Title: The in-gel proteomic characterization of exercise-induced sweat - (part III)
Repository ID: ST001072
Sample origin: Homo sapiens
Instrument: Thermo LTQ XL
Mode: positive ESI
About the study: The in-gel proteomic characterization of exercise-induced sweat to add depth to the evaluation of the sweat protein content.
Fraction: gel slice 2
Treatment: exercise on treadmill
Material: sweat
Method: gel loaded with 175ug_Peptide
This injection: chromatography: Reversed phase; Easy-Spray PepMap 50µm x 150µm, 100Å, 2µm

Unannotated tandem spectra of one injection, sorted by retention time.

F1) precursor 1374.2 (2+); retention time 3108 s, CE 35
s (>20%): 785.6,914.8,1043.7,1156.8,1227.7,1314.8,1315.8,1319.5,1331.5,1337.8,1354.6,1355.6,1427.9,1432.7,1433.7,1555.9,1627.0,1703.9,1755.0,1756.0. m (5-20%): 1329.6,1356.5,1488.5,1557.0,1627.9,1832.9,1868.1,1868.9.

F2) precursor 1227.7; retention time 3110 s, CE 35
s (>20%): 785.6,914.6,1186.3,1208.8,1209.5,1210.6. m (5-20%): 639.6,657.3,768.5,812.1,897.0,923.5,940.6,1031.1,1043.6,1053.5,1070.4,1126.6,1128.6,1174.5,1181.8,1183.8,1191.3,1192.4,1197.1,1198.5,1205.0,1206.9.

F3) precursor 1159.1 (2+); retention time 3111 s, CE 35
s (>20%): 787.6,915.7,916.7,1129.9,1136.7,1140.6,1141.6. m (5-20%): 742.7,1025.9,1044.3,1045.0,1101.2,1102.8,1112.3,1120.7,1121.8,1122.5,1123.7,1126.1,1127.1,1128.9,1130.8,1138.9,1139.8,1142.9,1271.4,1317.3,1443.9.

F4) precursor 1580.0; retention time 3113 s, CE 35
s (>20%): 999.7,1123.2,1125.8,1236.0,1271.0,1323.1,1385.6,1388.5,1443.0,1457.6,1465.5,1535.4,1547.1,1549.2,1554.5,1555.8,1559.4,1560.1,1561.0,1561.9. m (5-20%): 796.2,806.4,810.5,972.2,1405.9,1516.7,1517.4,1556.7.

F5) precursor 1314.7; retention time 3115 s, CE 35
s (>20%): 785.7,914.6,1284.7,1296.0,1296.7,1297.6. m (5-20%): 512.3,640.4,657.6,753.5,767.6,768.6,771.1,881.5,896.5,1009.4,1122.5,1140.0,1140.9,1156.7,1257.5,1270.9,1272.7,1277.8,1278.8,1279.7,1280.8,1295.0.

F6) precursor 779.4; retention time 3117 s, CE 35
s (>20%): 551.3,664.5,666.5,751.5,761.2,762.4. m (5-20%): 437.3,480.2,514.5,534.0,552.4,591.0,627.4,646.3,647.3,648.2,649.2,665.7,716.2,719.7,732.7,733.5,734.5,741.1,743.0,743.8,744.4,760.3.

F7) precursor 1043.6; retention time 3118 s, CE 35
s (>20%): 785.5,914.6,1024.8,1025.7. m (5-20%): 369.2,482.2,767.5,768.6,896.4,928.7,979.2,1006.9,1007.6,1008.5,1023.2,1026.6. w (<5%): 869.5.

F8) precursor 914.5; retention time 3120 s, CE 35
s (>20%): 785.6,895.9,896.6. m (5-20%): 722.2,767.5,768.5,799.9,820.4,854.7,867.3,868.0,870.1,877.4,878.2,879.2,893.7,894.7,897.6. w (<5%): 353.2,609.4,808.4,832.1,841.9,849.8,860.6,869.1,880.4,885.9.

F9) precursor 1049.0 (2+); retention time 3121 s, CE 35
s (>20%): 423.2,494.4,736.6,801.6,865.4,912.2,930.4,934.4,966.5,967.6,983.4,1012.5,1017.2,1030.1,1030.8,1031.6,1079.7,1166.6,1167.7,1295.7,1296.7,1408.7,1409.8,1667.7,1673.7,1674.6,1836.6,1837.7.

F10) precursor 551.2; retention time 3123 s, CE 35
s (>20%): 324.1,423.2,523.4,532.4,533.1,534.2. m (5-20%): 252.1,332.0,347.3,388.1,422.3,437.3,438.3,456.9,491.2,492.1,505.0,506.2,507.1,509.6,515.1,516.3,522.5,531.0. w (<5%): 508.1,512.8,514.2.

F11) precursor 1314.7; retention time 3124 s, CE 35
s (>20%): 785.5,914.6,1284.7,1296.7,1297.7. m (5-20%): 639.7,753.5,767.7,768.5,771.5,896.4,899.5,1010.6,1122.0,1122.7,1123.7,1140.7,1156.8,1254.8,1267.5,1268.7,1269.8,1270.8,1272.8,1279.7,1280.6,1283.1,1295.6.

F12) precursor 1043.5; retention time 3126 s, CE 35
s (>20%): 785.6,914.5,1024.8,1025.6. m (5-20%): 369.2,768.6,1007.5,1008.5,1023.2,1026.7. w (<5%): 738.6,851.5,896.6,928.8,996.9,998.4,1006.5,1011.3.

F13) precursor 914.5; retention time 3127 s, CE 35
s (>20%): 785.5,896.3. m (5-20%): 768.5,777.9,799.9,854.9,868.0,876.0,877.9,878.8,893.8,894.8,897.7.

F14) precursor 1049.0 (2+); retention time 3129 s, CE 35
s (>20%): 423.3,688.3,801.3,930.4,966.5,1004.1,1012.4,1030.2,1031.0,1079.7,1130.5,1166.7,1231.5,1295.6,1296.5,1408.6,1536.8,1602.5,1667.7,1673.6,1674.7,1818.5,1836.7. m (5-20%): 494.4,865.3,1002.9,1167.6,1409.9.

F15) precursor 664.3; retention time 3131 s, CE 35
s (>20%): 636.4,646.0,647.3. m (5-20%): 437.1,528.0,550.2,551.2,570.6,579.1,604.9,606.1,610.1,611.2,618.2,619.2,620.1,627.4,628.1,629.1,644.2. w (<5%): 387.9,501.4,534.3,556.2,626.4,643.5.

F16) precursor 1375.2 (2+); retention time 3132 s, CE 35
s (>20%): 914.6,1043.7,1044.6,1156.6,1157.6,1227.7,1314.7,1315.8,1329.3,1356.7,1427.8,1429.0,1432.7,1433.9,1556.8,1627.1,1628.0,1704.9,1754.9,1756.0,1757.1,1833.9. m (5-20%): 915.5,992.5,1415.4,1517.9,1629.0,1706.1.

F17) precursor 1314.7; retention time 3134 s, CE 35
s (>20%): 785.5,914.7,1285.0,1296.1,1296.9,1297.8. m (5-20%): 753.4,767.7,768.7,771.0,881.2,896.6,1009.7,1010.6,1027.1,1053.9,1122.5,1140.6,1156.7,1269.8,1270.9,1272.7,1277.7,1278.6,1279.7,1280.6,1284.3,1295.3.

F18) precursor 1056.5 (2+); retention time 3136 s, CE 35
s (>20%): 817.4,946.5,966.7,1038.2,1038.8,1039.5,1166.7,1167.8,1295.6,1296.7,1408.7,1689.4. m (5-20%): 423.3,494.3,865.4,947.5,967.7,999.8,1024.6,1040.5,1128.6,1146.4,1409.8,1601.7,1618.5,1671.5,1852.2,1853.2.

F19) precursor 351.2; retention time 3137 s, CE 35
s (>20%): 265.1,332.6,333.2. m (5-20%): 271.1,306.9,310.1,331.2,334.1,350.9. w (<5%): 305.2,323.1.

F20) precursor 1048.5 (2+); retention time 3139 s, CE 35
s (>20%): 494.3,800.9,801.6,865.4,930.4,966.5,1011.2,1012.3,1013.3,1017.3,1027.7,1028.9,1030.1,1030.8,1031.7,1079.7,1130.4,1166.5,1167.6,1295.7,1296.7,1409.0,1537.8,1602.7,1655.8,1673.7,1674.8,1836.7.

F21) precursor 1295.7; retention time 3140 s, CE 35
s (>20%): 1276.7,1277.8. m (5-20%): 524.2,726.2,784.3,855.4,889.4,1000.3,1036.3,1131.3,1248.9,1269.9. w (<5%): 607.6,736.4,873.4,887.5,1018.4,1079.6,1230.9,1240.5,1255.2,1275.1.

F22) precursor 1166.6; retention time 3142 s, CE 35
s (>20%): 542.1,620.3,655.1,708.4,726.2,758.2,776.4,802.7,871.6,889.5,907.3,912.7,934.0,1002.6,1051.8,1101.5,1102.7,1120.2,1122.6,1127.7,1129.5,1134.1,1139.6,1143.5,1146.1,1147.3,1148.5,1149.3.

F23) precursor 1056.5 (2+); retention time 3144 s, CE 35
s (>20%): 423.3,494.3,817.4,946.4,966.5,967.5,980.5,981.5,1038.5,1039.4,1166.7,1167.7,1180.6,1295.2,1295.8,1296.7,1310.6,1408.7,1689.6,1852.7. m (5-20%): 865.5,1017.5,1040.6,1079.7,1146.4,1277.6,1684.0,1690.6.

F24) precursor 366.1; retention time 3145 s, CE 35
s (>20%): 138.1,168.0,185.9,204.1,347.4,348.2. m (5-20%): 126.1,144.1,320.1,322.2,323.2,324.9,337.1,338.2,339.1,346.2,349.0. w (<5%): 252.1,321.1.

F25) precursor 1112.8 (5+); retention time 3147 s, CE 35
s (>20%): 837.0,845.4,932.5,959.0,1045.9,1053.2,1054.3,1075.3,1076.3,1094.5,1096.8,1098.2,1171.2,1172.1,1196.7,1201.5,1220.7,1224.7,1225.5,1253.0,1253.8,1258.9,1281.7,1316.3,1332.9,1343.5,1438.6,1480.9.

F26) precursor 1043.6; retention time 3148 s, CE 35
s (>20%): 785.5,914.5,1024.9,1025.7. m (5-20%): 353.2,369.1,482.1,738.2,767.4,851.5,896.7,915.4,916.2,928.9,980.9,981.7,983.5,998.8,1003.1,1007.1,1008.0,1009.0,1012.9,1015.9,1023.6,1026.5. w (<5%): 863.0,1014.3.

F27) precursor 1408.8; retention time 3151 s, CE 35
s (>20%): 670.8,689.4,701.1,726.5,889.5,968.5,1036.4,1115.4,1131.6,1149.6,1166.8,1238.1,1323.9,1325.1,1332.0,1336.2,1354.1,1360.5,1371.7,1372.4,1373.2,1377.3,1380.1,1381.2,1389.6,1390.7,1391.8,1392.5.

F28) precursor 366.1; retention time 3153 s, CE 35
s (>20%): 138.0,168.0,186.1,204.2,347.2,348.1. m (5-20%): 126.1,144.0,203.5,237.2,252.1,321.6,322.3,323.0,324.9,338.2,342.6,346.1,349.0. w (<5%): 249.2,277.1,308.2,309.2,319.6,329.9,336.8.

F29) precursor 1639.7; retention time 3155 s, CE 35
s (>20%): 1392.6,1495.2,1544.3,1565.5,1585.4,1588.8,1593.3,1607.5,1609.0,1611.0,1616.2,1621.7. m (5-20%): 814.4,847.5,1258.0,1383.5,1391.5,1394.0,1417.4,1425.2,1526.5,1550.0,1551.2,1553.4,1561.2,1604.9,1617.2,1619.5.

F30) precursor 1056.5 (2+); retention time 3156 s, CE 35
s (>20%): 423.5,494.2,607.3,704.3,817.5,865.6,946.4,966.5,967.3,1021.1,1025.0,1039.1,1040.0,1079.7,1146.4,1166.6,1167.5,1295.8,1296.7,1408.8,1537.6,1619.8,1671.8,1672.9,1683.9,1690.0,1852.9,1853.8.

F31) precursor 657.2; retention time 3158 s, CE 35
s (>20%): 366.1,613.0,638.6,639.4. m (5-20%): 204.1,274.0,292.1,381.3,382.4,528.3,543.1,562.9,568.6,592.9,599.1,611.2,618.9,620.5,621.2,622.3,623.5,628.7,637.1,640.3. w (<5%): 242.1,427.7,542.4,594.1.

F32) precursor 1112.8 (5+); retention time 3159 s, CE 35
s (>20%): 836.8,953.1,958.9,959.7,998.6,1049.6,1053.5,1067.0,1092.2,1094.8,1095.4,1096.4,1167.5,1171.6,1192.5,1196.5,1201.5,1202.4,1220.4,1221.5,1225.2,1253.3,1281.9,1282.8,1343.5,1429.2,1437.5,1438.4.

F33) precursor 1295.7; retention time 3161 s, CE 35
s (>20%): 855.4,1018.4,1276.6,1277.7. m (5-20%): 638.2,655.4,726.4,736.6,784.1,872.8,873.6,1036.2,1113.4,1165.6,1166.6,1204.7,1222.9,1225.1,1235.2,1243.3,1251.5,1266.9,1267.9,1272.9,1274.0,1275.0,1278.7,1279.9.

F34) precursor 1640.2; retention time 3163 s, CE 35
s (>20%): 639.4,708.9,1006.0,1038.8,1042.7,1077.5,1106.0,1185.8,1207.5,1301.7,1308.5,1428.8,1462.2,1547.9,1566.7,1592.3,1593.5,1600.0,1602.0,1610.3,1617.7,1618.5,1621.8. m (5-20%): 1227.0,1577.2.

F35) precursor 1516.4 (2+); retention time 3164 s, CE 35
s (>20%): 729.3,906.0,1095.4,1130.7,1217.6,1256.0,1359.1,1366.0,1373.9,1400.8,1423.3,1448.9,1450.6,1455.2,1461.7,1469.0,1479.6,1484.4,1495.8,1720.0,1741.5,1748.9,1801.5,1871.2,1908.8,1910.6,1964.0,1969.7.

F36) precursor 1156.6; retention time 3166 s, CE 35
s (>20%): 785.6,914.6,1120.2,1125.6,1129.1,1134.3,1137.2,1138.3,1139.4. m (5-20%): 610.6,834.5,896.6,942.8,982.6,998.7,1041.6,1050.0,1089.8,1099.5,1109.8,1118.5,1122.0,1124.2,1124.9,1127.3,1130.0,1135.4,1141.5.

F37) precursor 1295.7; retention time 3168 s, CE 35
s (>20%): 855.5,1277.1,1277.7. m (5-20%): 655.2,726.2,757.6,1002.6,1018.5,1036.6,1149.9,1166.6,1251.0,1259.1,1267.6,1268.2,1275.0,1276.3. w (<5%): 671.2,784.4,807.8,873.5,1000.4,1255.1,1270.7.

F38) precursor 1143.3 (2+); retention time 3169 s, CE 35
s (>20%): 758.7,839.8,1028.5,1068.5,1105.0,1107.1,1110.7,1113.9,1121.0,1122.7,1123.7,1124.6,1125.4,1201.6,1289.2,1438.0. m (5-20%): 848.9,958.7,1031.7,1045.8,1080.9,1094.5,1127.5,1196.1,1232.9,1235.8,1263.5,1342.5.

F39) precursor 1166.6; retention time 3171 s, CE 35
s (>20%): 655.2,726.3,871.3,889.4,1101.8,1130.2,1138.2,1139.1,1144.3,1147.6,1148.5. m (5-20%): 379.0,542.2,583.7,708.4,736.7,907.5,953.1,1002.3,1020.3,1065.8,1076.1,1102.9,1119.7,1122.0,1136.7,1145.6,1150.8.

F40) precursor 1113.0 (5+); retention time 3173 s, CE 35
s (>20%): 836.8,932.4,951.4,953.5,958.9,1053.0,1053.8,1065.4,1081.0,1083.4,1093.9,1094.6,1143.2,1171.2,1171.9,1188.3,1196.3,1197.2,1201.8,1220.2,1224.7,1250.9,1253.2,1281.9,1334.5,1344.2,1437.2,1438.2.

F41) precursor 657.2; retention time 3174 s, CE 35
s (>20%): 637.1,638.5,639.2. m (5-20%): 204.1,274.1,291.8,366.2,521.1,542.9,563.1,595.1,598.0,599.0,610.8,612.2,613.2,620.7,621.4,622.4,623.4,629.3,640.4. w (<5%): 526.9,565.2,596.3,597.2,626.8,636.3.

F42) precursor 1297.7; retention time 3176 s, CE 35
s (>20%): 1260.9,1278.7,1279.6. m (5-20%): 727.3,768.4,785.5,856.4,905.7,922.3,974.1,1037.3,1110.6,1173.4,1183.5,1243.6,1251.9,1252.8,1259.0,1262.0,1264.5,1267.1,1268.9,1270.1,1273.7,1276.6,1277.6,1280.6,1282.4.

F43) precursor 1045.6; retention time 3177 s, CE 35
s (>20%): 786.5,1026.7,1027.6,1028.6. m (5-20%): 472.5,657.5,758.5,784.3,785.6,787.6,871.2,914.9,915.8,916.4,930.9,983.7,992.3,998.8,999.5,1001.5,1007.4,1008.7,1009.5,1010.6,1014.3,1015.6,1024.9,1026.0.

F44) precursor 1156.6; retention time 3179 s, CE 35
s (>20%): 785.6,914.5,1043.1,1101.6,1103.3,1119.5,1120.5,1134.1,1136.0,1137.9,1138.7,1139.8. m (5-20%): 483.3,613.8,767.4,879.4,991.7,1001.9,1041.9,1059.8,1084.7,1110.7,1112.7,1117.9,1121.6,1124.1,1125.3,1128.7.

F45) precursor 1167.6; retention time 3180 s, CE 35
s (>20%): 607.5,655.3,674.0,708.4,726.3,889.5,965.1,984.4,1035.1,1053.0,1112.8,1113.4,1114.6,1116.7,1120.9,1122.7,1125.2,1126.7,1130.8,1131.5,1135.2,1137.2,1143.1,1146.6,1148.8,1149.6,1150.7,1152.3.

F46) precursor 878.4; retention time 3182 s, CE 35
s (>20%): 765.5,850.5,860.2,861.4. m (5-20%): 480.2,551.4,579.2,664.3,747.2,761.4,763.5,764.3,818.9,831.7,832.8,833.7,834.5,841.7,842.6,843.5,849.7,857.9. w (<5%): 666.5,748.4,749.4,779.6,816.3,858.8.

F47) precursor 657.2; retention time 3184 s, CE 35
s (>20%): 639.1. m (5-20%): 274.1,291.8,366.2,520.8,543.2,563.1,583.0,584.2,594.3,598.1,610.8,611.7,612.9,618.9,620.5,621.2,622.0,628.8,637.0,637.9,640.4,657.1. w (<5%): 204.0,370.3,562.3,597.2,599.2.

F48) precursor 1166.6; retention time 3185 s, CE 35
s (>20%): 655.3,726.4,889.5,907.5,1002.3,1052.6,1120.2,1121.7,1128.2,1129.8,1130.6,1135.8,1138.8,1145.0,1146.2,1147.8,1148.9. m (5-20%): 736.6,862.6,938.5,1020.3,1051.8,1102.4,1106.8,1132.6,1134.1,1140.0,1151.9.

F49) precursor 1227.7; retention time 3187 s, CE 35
s (>20%): 914.4,1176.5,1191.0,1209.0,1209.9,1210.8. m (5-20%): 767.7,785.4,794.3,923.7,1010.4,1052.0,1053.6,1084.7,1090.6,1098.7,1112.7,1113.3,1142.5,1153.7,1158.1,1161.0,1163.6,1168.3,1170.0,1180.6,1189.0,1205.6.

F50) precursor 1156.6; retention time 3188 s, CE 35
s (>20%): 785.6,914.5,1120.4,1134.3,1136.2,1137.6,1138.6,1139.7. m (5-20%): 482.3,768.6,896.3,978.1,995.4,1000.4,1020.2,1043.7,1069.5,1098.6,1102.0,1107.2,1109.8,1112.4,1114.3,1118.2,1126.5,1127.4,1135.0,1142.8.

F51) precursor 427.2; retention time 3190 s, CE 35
s (>20%): 408.3,409.1. m (5-20%): 381.2,382.7,383.4,386.0,391.1,407.1,410.1,427.0. w (<5%): 333.0,340.9,367.2,385.2,397.2.
